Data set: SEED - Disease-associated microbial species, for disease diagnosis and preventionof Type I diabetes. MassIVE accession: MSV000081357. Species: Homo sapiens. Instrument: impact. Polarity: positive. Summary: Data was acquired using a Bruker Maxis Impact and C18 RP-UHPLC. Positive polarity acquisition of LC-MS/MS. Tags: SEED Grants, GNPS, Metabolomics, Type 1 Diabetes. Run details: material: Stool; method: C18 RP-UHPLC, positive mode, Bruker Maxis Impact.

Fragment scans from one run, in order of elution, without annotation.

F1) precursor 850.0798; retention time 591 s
{"mzs": [814.5721,815.0723,815.3846,815.4547,815.5824,815.9286,816.0851,816.5856,817.0883,817.5896,818.0879], "intensities": [29,40,10,14,999,20,828,422,186,41,14]}

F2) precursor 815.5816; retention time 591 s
{"mzs": [447.3045,505.3443,563.3884,815.5808], "intensities": [7,6,6,999]}

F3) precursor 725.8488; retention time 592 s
{"mzs": [117.0938,157.1090,175.1401,186.1285,226.9586,351.2332,380.2569,389.2605,409.2831,409.7812,438.2982,438.8023,447.3069,467.3189,467.8215,496.3451,525.3577,621.4298,679.4789,722.4881,725.8505], "intensities": [8,6,6,6,7,8,6,12,9,6,16,6,8,13,7,13,5,5,7,6,999]}

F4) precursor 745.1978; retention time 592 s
{"mzs": [90.9779,157.1070,158.9683,186.1294,226.9576,265.9700,409.2771,409.7703,438.3090,438.7961,467.3194,525.3604,525.8682,563.3899,725.5161,725.7585,725.8513,726.1863,726.5154,726.8651,737.5147,741.4905,741.6004,742.6079,745.1981], "intensities": [16,15,19,14,56,15,13,14,18,14,34,23,13,15,439,24,406,245,130,23,29,15,20,29,999]}

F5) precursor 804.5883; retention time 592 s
{"mzs": [117.0946,157.1087,175.1384,186.1275,226.9594,265.9724,313.2073,331.2143,362.9340,389.2578,390.2627,447.3039,505.3486,506.3453,525.3776,545.3867,563.3857,621.4334,670.4742,679.4854,680.4766,737.5159,747.1790,777.5647,795.5599,800.5598,800.8727,800.9702,801.0595,801.4550,801.5610,802.0610,802.5682,802.7595,802.9053,803.0623], "intensities": [49,25,33,18,93,25,29,35,33,70,24,58,97,22,26,19,67,55,20,39,25,54,21,25,39,257,27,28,999,20,566,260,89,23,938,38]}

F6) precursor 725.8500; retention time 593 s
{"mzs": [215.1516,226.9571,380.2517,389.2608,409.2759,409.7843,438.3009,438.7953,447.3055,467.3207,467.8226,496.3441,505.3380,525.3706,525.8702,554.3878,679.4756,725.8508], "intensities": [7,7,6,7,8,6,7,7,10,14,6,7,6,8,6,9,8,999]}

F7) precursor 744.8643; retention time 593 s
{"mzs": [158.9682,226.9534,265.9688,409.2783,467.8162,496.3431,525.3660,525.8671,554.3854,621.4189,679.4774,679.6296,725.4333,725.5158,725.8505,726.0465,726.1843,726.5205,726.8613,741.5997,742.5134,742.6094,744.8633], "intensities": [14,39,18,14,24,23,22,17,23,15,26,15,20,345,293,15,204,83,21,33,21,19,999]}

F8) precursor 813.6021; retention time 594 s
{"mzs": [117.0930,157.1082,157.1270,175.1364,184.0783,186.1295,226.9571,233.1831,244.1709,313.2096,331.2140,371.2501,389.2581,447.3002,505.3482,563.3895,564.3915,621.4394,679.4736,680.4741,737.5167,779.0486,795.5588,796.5620,810.5477,810.8890], "intensities": [585,505,379,272,337,319,342,438,287,279,289,317,682,662,999,538,479,783,629,252,680,249,414,249,475,303]}

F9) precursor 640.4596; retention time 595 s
{"mzs": [158.9692,226.9566,322.8741,337.1143,362.8701,388.8602,390.8630,430.8509,456.8423,460.8527,637.4545,637.5430,640.4603], "intensities": [57,80,93,93,38,37,67,55,37,37,55,37,999]}

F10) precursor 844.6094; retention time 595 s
{"mzs": [226.9595,233.1786,337.1030,802.9047,803.9048,815.0743,815.5826,816.0857,816.5854,823.2507,840.9142,841.6083,844.6037], "intensities": [58,16,13,28,15,26,299,190,75,14,14,21,999]}

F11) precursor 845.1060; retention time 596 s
{"mzs": [157.1041,175.1382,226.9576,447.3032,621.4373,680.4730,737.5141,802.9042,803.2357,814.5617,815.5813,816.0864,816.5857,842.6279,843.4359,843.5967,845.1047], "intensities": [7,8,7,13,8,6,7,7,8,6,78,37,14,7,6,43,999]}

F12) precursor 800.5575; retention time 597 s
{"mzs": [157.1079,157.1267,226.9553,265.9680,409.2728,438.2986,554.3943,554.8781,621.4367,679.4713,745.2018,745.5255,778.0510,778.5486,798.0639,800.5577], "intensities": [18,22,74,24,26,20,15,20,19,18,30,21,18,16,17,999]}

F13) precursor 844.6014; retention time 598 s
{"mzs": [117.0943,226.9572,389.2637,447.3017,505.3479,563.3862,621.4319,679.4725,737.5234,815.5763,816.0907,844.6035], "intensities": [5,7,8,9,6,6,8,8,6,6,6,999]}

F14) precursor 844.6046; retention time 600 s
{"mzs": [447.3039,505.3466,621.4268,679.4745,844.6031], "intensities": [7,6,8,6,999]}

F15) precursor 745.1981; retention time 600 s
{"mzs": [175.1371,226.9587,265.9688,351.2377,380.2608,409.2744,438.2964,438.8009,439.3068,447.3033,467.3193,467.8225,496.3477,496.8477,505.3506,525.3663,554.3855,563.3901,583.4007,679.4771,702.8180,725.5133,725.8492,726.1816,726.5137,726.8450,741.8474,742.1785,742.5289,745.1981], "intensities": [10,28,11,6,7,11,8,11,6,16,13,6,9,8,9,9,7,7,10,9,6,56,69,47,7,10,8,8,8,999]}

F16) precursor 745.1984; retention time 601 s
{"mzs": [117.0935,158.9693,186.1283,226.9581,265.9691,313.2029,351.2287,371.2534,380.2578,389.2610,409.2845,438.2978,447.3026,467.3214,467.8265,496.3499,496.8463,505.3511,525.3668,554.3824,583.4129,612.4263,621.4319,679.4761,725.5175,725.8535,726.1901,726.5206,726.8434,737.5231,742.5010,745.1980], "intensities": [7,14,9,21,7,7,7,7,17,12,10,16,9,28,9,15,10,10,15,8,6,9,9,11,61,61,33,10,7,9,7,999]}

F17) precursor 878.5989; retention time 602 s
{"mzs": [226.9547,265.9713,843.5967,844.0971,844.4124,844.6043,844.8257,844.8939,844.9850,845.1048,845.4021,845.4493,845.6064,845.8988,846.1083,846.6085,847.1005], "intensities": [24,19,34,59,16,993,16,13,39,999,21,21,593,15,190,81,18]}

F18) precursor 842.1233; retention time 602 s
{"mzs": [99.0825,117.0941,157.1082,175.1376,186.1301,215.1508,226.9569,233.1790,244.1687,273.1956,294.9402,362.9339,389.2613,430.9271,447.3029,448.3036,505.3458,506.3527,563.3923,564.3984,621.4357,622.4368,679.4764,680.4794,737.5178,738.5302,795.5515,839.5758,840.5930], "intensities": [173,443,424,410,271,212,999,240,169,162,163,511,703,395,685,194,722,194,716,213,685,235,569,223,424,217,277,195,234]}

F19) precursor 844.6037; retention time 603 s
{"mzs": [447.3045,505.3480,563.3911,621.4346,737.5234,844.6036], "intensities": [5,5,7,7,5,999]}

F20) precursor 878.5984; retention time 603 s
{"mzs": [226.9555,265.9707,843.5923,844.0925,844.4409,844.6029,845.1046,845.3535,845.4080,845.4725,845.6049,846.0272,846.1088,846.6071,847.1249,876.0762], "intensities": [17,12,41,34,11,999,983,10,11,17,657,12,245,68,10,10]}

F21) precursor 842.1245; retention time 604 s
{"mzs": [99.0829,117.0933,157.1119,175.1382,186.1280,215.1520,226.9577,233.1779,331.2218,362.9349,371.2523,389.2598,430.9277,447.3058,505.3466,563.3909,564.3879,621.4304,622.4358,679.4779,680.4788,737.5178,738.5327,795.5598,796.5668,839.5960,842.1251], "intensities": [165,280,205,334,404,249,999,216,187,446,191,609,419,953,655,621,166,498,190,453,193,495,201,430,202,228,181]}

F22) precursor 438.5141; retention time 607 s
{"mzs": [437.2458,438.4183,438.5137], "intensities": [60,37,999]}

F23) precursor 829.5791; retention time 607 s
{"mzs": [117.0934,157.1062,158.9686,216.9284,226.9556,233.1781,352.9055,354.9066,362.9364,420.8972,505.3476,563.3975,621.4354,679.4825,737.5234,795.5560,802.8968,803.2424,803.5782,803.9153,804.2426,806.5751,808.5723,827.5797,827.6262,829.5764], "intensities": [30,18,27,30,105,15,39,17,38,33,33,19,53,16,30,23,23,87,111,68,20,15,16,22,16,999]}

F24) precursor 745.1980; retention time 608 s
{"mzs": [186.1275,226.9562,351.2409,380.7612,389.2607,409.2751,438.2992,438.8002,447.3043,467.3224,496.3427,496.8385,505.3465,525.3661,554.3859,583.4130,583.9072,621.4319,679.4774,725.5123,725.8539,737.5280,742.5257,745.1978], "intensities": [6,13,6,5,6,10,15,9,7,13,11,7,9,8,10,5,7,6,7,10,9,8,8,999]}

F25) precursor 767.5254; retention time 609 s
{"mzs": [158.9667,226.9581,227.9642,294.9433,362.9358,430.9205,706.5163,744.5189,744.6397,744.8632,744.9542,745.0539,745.1989,745.3395,745.3929,745.5319,745.8647,746.2038,746.5395,746.8605,764.2034,764.5426,764.8828,765.0481,765.5511], "intensities": [84,301,33,18,51,37,20,18,20,862,26,25,999,23,22,759,428,203,57,16,18,43,19,37,40]}

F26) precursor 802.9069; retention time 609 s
{"mzs": [158.9682,216.9267,226.9554,362.9341,389.2632,430.9267,438.2911,744.8667,745.1948,745.5411,745.8546,800.5568,800.6318,800.8837,801.0527,802.9097], "intensities": [53,42,217,40,31,28,29,159,140,104,57,87,29,53,46,999]}

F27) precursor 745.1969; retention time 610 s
{"mzs": [99.0844,226.9568,265.9709,409.2803,438.2984,447.3031,467.3215,467.8220,496.3389,496.8474,505.3416,525.3638,554.3802,554.8926,583.4045,679.4745,725.5130,725.8593,737.5231,745.1979], "intensities": [5,9,7,8,11,8,12,8,8,5,8,6,7,7,7,5,6,7,7,999]}

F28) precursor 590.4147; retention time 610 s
{"mzs": [90.9794,129.9877,142.9405,158.9656,184.8936,216.9312,252.8829,320.8718,337.1129,447.3081,496.3442,505.3453,587.4228,587.5635,588.5724,590.4138], "intensities": [21,10,9,17,12,18,13,12,13,10,10,9,10,67,20,999]}

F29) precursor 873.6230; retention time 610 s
{"mzs": [117.0949,226.9545,265.9724,270.9825,389.2587,430.9227,447.3046,505.3562,563.3825,621.4332,679.4739,795.5673,844.6042,845.1013,845.5991,871.6172,873.6237], "intensities": [6,17,6,5,7,6,9,7,11,5,10,5,21,17,7,7,999]}

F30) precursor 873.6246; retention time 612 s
{"mzs": [226.9563,389.2595,447.3039,621.4350,679.4730,737.5219,873.6254], "intensities": [11,7,8,7,7,6,999]}
